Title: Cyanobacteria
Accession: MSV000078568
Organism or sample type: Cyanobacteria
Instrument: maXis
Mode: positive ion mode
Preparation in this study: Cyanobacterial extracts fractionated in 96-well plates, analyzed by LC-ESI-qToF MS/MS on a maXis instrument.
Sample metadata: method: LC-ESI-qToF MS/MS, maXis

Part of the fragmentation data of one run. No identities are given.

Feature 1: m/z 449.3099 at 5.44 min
strong (>30%): 148.120 171.059 177.954 179.065 193.020 195.030 197.129 211.060 215.092 230.154 265.074 279.142 286.117 286.147 295.068 311.201 317.173 320.669 321.140 325.157 330.402 350.134 355.157 357.154 357.203 361.168 373.169 374.165 392.167 401.173 404.154 419.184 426.267 432.179 447.225 447.260

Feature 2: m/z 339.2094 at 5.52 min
strong (>30%): 121.063 122.067 137.057 157.095 165.091 189.078 191.109 205.125 224.083 225.138 227.059 227.126 283.203 301.109 323.204 337.232
medium (5-30%): 129.081 146.987 168.976 173.130 175.148 197.126 202.772 209.160 228.142 231.060 233.154 251.179 255.118 289.091 291.145 292.855 300.202 324.201 337.195

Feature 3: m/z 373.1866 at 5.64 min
strong (>30%): 371.218
medium (5-30%): 95.110 117.071 119.032 129.025 136.985 137.029 140.985 141.070 165.989 167.001 173.010 177.056 187.024 191.038 191.982 215.055 217.120 235.127 249.105 255.103 263.079 264.082 273.085 275.079 286.094 292.117 298.171 303.133 336.184 337.144 342.150 351.179 355.163 357.193 371.151

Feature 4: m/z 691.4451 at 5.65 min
strong (>30%): 357.203 358.207
medium (5-30%): 151.037 171.018 173.014 179.999 191.064 192.078 260.145 271.126 323.206 331.186 339.187 341.206 354.783 355.156 359.217 373.168 379.184 380.181 381.221 388.258 488.885
weak (<5%): 198.076 208.102 221.043 230.128 231.053 243.934 261.080 286.145 338.779 342.209 380.231 472.136 610.386

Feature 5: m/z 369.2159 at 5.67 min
strong (>30%): 121.038 123.082 137.029 148.989 162.097 171.028 180.959 181.119 190.092 194.993 195.099 200.001 207.113 215.104 223.047 243.093 248.239 252.116 255.203 267.091 273.220 289.145 327.167 327.203 329.103 329.211 336.198 345.214 351.185 363.159 367.188 367.221 367.253
medium (5-30%): 329.177

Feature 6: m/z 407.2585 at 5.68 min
strong (>30%): 207.098 219.097 277.102
medium (5-30%): 95.087 118.038 135.077 147.113 149.057 165.051 177.130 201.092 203.035 203.106 205.113 206.046 227.098 246.162 251.227 259.093 261.112 261.145 262.152 271.205 276.037 289.138 307.179 310.137 341.177 351.183 362.122 367.149 371.223 372.230 373.232 404.217 405.257

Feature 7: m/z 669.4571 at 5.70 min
strong (>30%): 335.219 357.203 358.203
medium (5-30%): 139.043 151.026 165.024 191.066 195.032 195.141 207.095 219.133 229.077 235.127 244.137 247.129 262.148 268.302 272.175 291.155 303.223 317.204 333.173 333.202 336.219 339.196 341.172 347.237 351.175 354.135 355.152 359.215 360.235 394.710 414.884 477.178 526.214

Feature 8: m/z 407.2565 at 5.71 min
strong (>30%): 136.086 165.086 173.133 179.066 207.101 261.149 277.108 287.156 294.077 351.157 361.208 369.143 371.221 405.262
medium (5-30%): 130.006 133.098 157.083 161.099 166.061 196.821 219.094 233.112 246.050 261.119 276.266 292.067 309.164 327.190 335.703 349.150 353.118 357.243 359.194 366.156 386.269 396.196

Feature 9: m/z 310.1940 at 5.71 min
strong (>30%): 125.967 140.077 173.130 183.177 193.029 207.102 210.074 211.069 213.006 213.081 213.163 247.134 261.154 262.833 265.157 277.214 282.937 290.165 291.180 295.156 301.117 308.168

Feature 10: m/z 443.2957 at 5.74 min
strong (>30%): 137.072 385.233 411.249 412.249 425.269 426.274
medium (5-30%): 107.051 109.060 115.987 137.130 171.100 179.069 182.000 191.187 229.077 259.127 264.164 267.203 283.088 285.225 287.154 293.255 321.204 327.201 331.082 335.212 344.223 356.154 367.170 383.219 385.708 398.156 403.287 421.919 427.184 441.267

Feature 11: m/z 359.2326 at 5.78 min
strong (>30%): 151.036 189.090 230.129
medium (5-30%): 109.104 135.079 139.032 139.117 149.100 150.061 152.041 171.085 176.079 191.069 193.084 197.144 207.100 213.202 231.102 231.129 233.116 245.226 247.132 261.146 271.129 272.130 273.147 274.150 301.211 312.095 329.096 339.190 341.179 357.206
weak (<5%): 175.072 190.098 291.234

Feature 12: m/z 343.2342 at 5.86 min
strong (>30%): 341.208
medium (5-30%): 91.055 112.049 117.071 130.089 149.135 155.098 180.095 195.032 230.938 231.135 235.143 241.072 243.131 256.032 265.206 286.028 311.162 314.382 323.250 325.212 325.250 326.216 334.229 337.142 339.158 341.103
weak (<5%): 119.086 185.045 204.041 263.136 301.212 341.160

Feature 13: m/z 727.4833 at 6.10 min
strong (>30%): 123.045 172.040 177.093 219.142 231.096 237.038 243.122 247.206 248.215 249.147 287.160 309.175 310.159 311.092 314.227 318.218 343.149 344.143 362.301 363.192 369.155 371.163 387.222 388.260 389.214 409.198 411.244 421.160 467.193 489.760 527.199 562.373 585.341 597.222 614.315 685.346

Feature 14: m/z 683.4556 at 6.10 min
strong (>30%): 127.036 168.077 199.100 220.934 343.151 344.151 359.221
medium (5-30%): 68.972 104.058 111.042 155.081 186.086 202.104 203.138 209.137 257.080 257.147 308.161 345.158 347.840 352.233 362.236 363.245 365.197 375.197 382.206 385.244 386.697 387.238 507.319 535.681 549.172 593.271 596.304 597.332 621.284

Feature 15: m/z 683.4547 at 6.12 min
strong (>30%): 171.122 203.149 214.110 226.946 235.161 327.223 343.147 345.153 345.244 345.283 352.251 358.135 363.256 380.349 551.160 655.287
medium (5-30%): 157.107 231.092 273.188 331.161 341.202 344.230 363.199 371.155 373.157 375.178 381.197 391.202 400.172 428.233 435.217 459.073 487.231 546.117 563.225 679.622

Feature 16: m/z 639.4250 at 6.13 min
strong (>30%): 150.096 156.069 201.168 207.110 227.111 230.125 243.047 243.118 245.059 247.153 251.176 271.081 278.217 279.160 286.112 291.125 296.056 301.211 313.215 317.118 317.200 321.221 322.206 329.158 337.295 341.209 343.216 421.126 421.192 438.194 439.328 455.265 480.250 497.315 535.289 553.297

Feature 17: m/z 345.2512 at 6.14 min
strong (>30%): 343.147
medium (5-30%): 60.048 91.057 101.057 119.082 121.101 125.059 141.070 156.138 157.139 158.109 161.137 163.158 169.098 180.111 183.124 187.007 195.029 211.145 240.235 243.142 254.175 255.210 258.110 258.158 275.152 285.177 287.176 298.045 300.199 303.234 307.113 318.211 327.221 335.186 343.221

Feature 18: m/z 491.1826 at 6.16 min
strong (>30%): 95.085 105.073 109.113 147.110 165.124 178.026 183.137 187.149 191.109 203.121 217.155 219.070 225.052 231.096 239.052 257.103 308.965 317.207 323.146 333.131 340.163 352.879 355.005 359.217 373.186 376.188 380.182 410.262 443.185 449.181 453.290 460.233 471.322 475.372 488.296 489.339

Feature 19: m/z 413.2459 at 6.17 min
strong (>30%): 337.234
medium (5-30%): 117.073 143.107 164.118 167.075 171.005 175.115 177.162 201.126 212.141 213.058 223.065 227.144 231.053 235.128 241.158 242.086 243.104 269.158 271.107 275.155 275.198 282.137 284.096 313.166 321.171 338.237 343.164 353.209 354.211 355.204 372.174 375.174 382.284 393.204 411.286

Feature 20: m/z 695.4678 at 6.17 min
strong (>30%): 359.219 360.221
medium (5-30%): 151.051 159.119 177.138 189.051 191.069 192.076 201.033 203.087 221.055 227.063 231.093 249.153 267.147 270.743 271.140 281.146 302.213 323.211 339.192 341.205 363.188 376.196 377.212 379.189 380.714 381.202 382.210 383.207 385.234 387.222 421.192 483.211 567.234 693.412

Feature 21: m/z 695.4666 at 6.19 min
strong (>30%): 191.068 359.218 381.203
medium (5-30%): 140.114 159.034 176.072 195.029 199.041 202.095 205.125 211.099 216.109 219.054 237.152 253.079 253.117 275.132 276.120 303.110 329.188 335.143 341.205 343.231 357.172 360.225 361.234 361.298 363.198 371.207 375.187 382.201 383.214 385.230 389.210 398.188 693.470

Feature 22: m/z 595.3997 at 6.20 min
strong (>30%): 131.081 147.117 153.125 161.091 197.130 199.032 228.126 239.096 239.145 244.125 249.131 257.102 260.107 261.093 281.099 299.206 309.238 311.239 313.205 313.233 337.239 343.153 353.193 354.197 371.211 381.316 394.057 395.346 419.316 509.267 512.869 547.122 548.841 563.426 577.474 593.370

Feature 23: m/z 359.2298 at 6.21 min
strong (>30%): 191.068 232.144 341.207
medium (5-30%): 190.095 192.071 215.139 231.100 245.114 257.111 264.137 343.221
weak (<5%): 91.054 135.079 148.082 149.970 175.111 187.069 189.090 193.115 215.178 216.145 230.124 231.137 235.094 249.147 258.115 262.128 263.123 279.231 292.173 302.220 306.191 318.249 321.861 342.209 357.203

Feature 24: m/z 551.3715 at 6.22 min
strong (>30%): 76.876 109.101 147.118 169.075 204.781 219.060 219.098 235.097 235.131 239.100 257.100 267.047 275.129 276.121 282.191 324.078 356.211 357.172 393.185 402.249 419.145 425.221 429.046 431.180 453.739 465.251 474.265 478.770 504.285 506.123 519.235 530.348 532.330 545.653 548.401 549.588

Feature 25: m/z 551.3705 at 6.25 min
strong (>30%): 132.087 149.091 171.072 173.060 199.100 200.098 200.938 215.090 217.103 237.189 244.125 251.092 287.151 292.891 305.133 340.182 341.236 357.165 358.988 369.240 371.208 374.143 386.244 389.214 391.101 395.905 437.167 438.437 462.111 465.254 466.291 494.294 523.346 527.109 548.982 549.350

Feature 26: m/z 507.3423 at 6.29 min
strong (>30%): 121.101 129.065 139.075 153.085 155.066 155.083 163.148 169.033 203.067 207.027 229.076 233.051 239.831 245.245 248.089 259.132 275.112 279.224 281.125 302.192 310.102 319.142 324.253 337.281 343.223 348.211 353.201 355.103 392.254 395.710 413.258 427.274 487.688 491.254 502.922 504.360

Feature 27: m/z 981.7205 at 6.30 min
strong (>30%): 211.063 229.074 335.188 353.199 371.209 667.443 668.447
medium (5-30%): 212.067 217.077 230.075 239.095 243.085 247.084 257.106 336.191 341.204 351.180 352.184 354.202 355.208 359.216 369.196 371.169 372.208 383.174 495.290 507.295 508.298 631.419 669.448 671.413 673.460
weak (<5%): 188.078 199.061 209.050 649.428

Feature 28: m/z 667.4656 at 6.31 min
strong (>30%): 211.064 229.074 247.083 335.188 353.199 354.202 371.210
medium (5-30%): 155.104 168.158 195.070 203.067 210.088 230.077 231.078 239.097 257.107 275.113 323.192 331.222 336.194 337.236 349.230 351.179 351.248 353.156 357.201 359.215 361.193 369.194 372.215 383.176 384.186 477.277 507.299 508.302 511.276

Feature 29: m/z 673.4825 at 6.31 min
strong (>30%): 337.235 359.217
medium (5-30%): 151.036 177.124 191.067 192.110 217.082 338.238 341.205 343.224 360.221 361.235 362.238
weak (<5%): 187.069 188.078 193.117 231.098 232.146 235.130 257.116 272.177 273.147 319.226 339.242 342.210 344.223 357.197 358.203

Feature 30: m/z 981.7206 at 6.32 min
strong (>30%): 211.065 229.075 335.190 353.200 371.209 507.299 667.446 668.447
medium (5-30%): 212.067 213.078 217.076 225.080 243.091 247.086 257.106 325.162 336.193 337.186 341.205 351.183 354.202 355.196 359.215 369.194 372.215 383.174 384.177 508.300 631.421 669.448 673.463
weak (<5%): 215.055 261.100 323.192 525.318 670.452
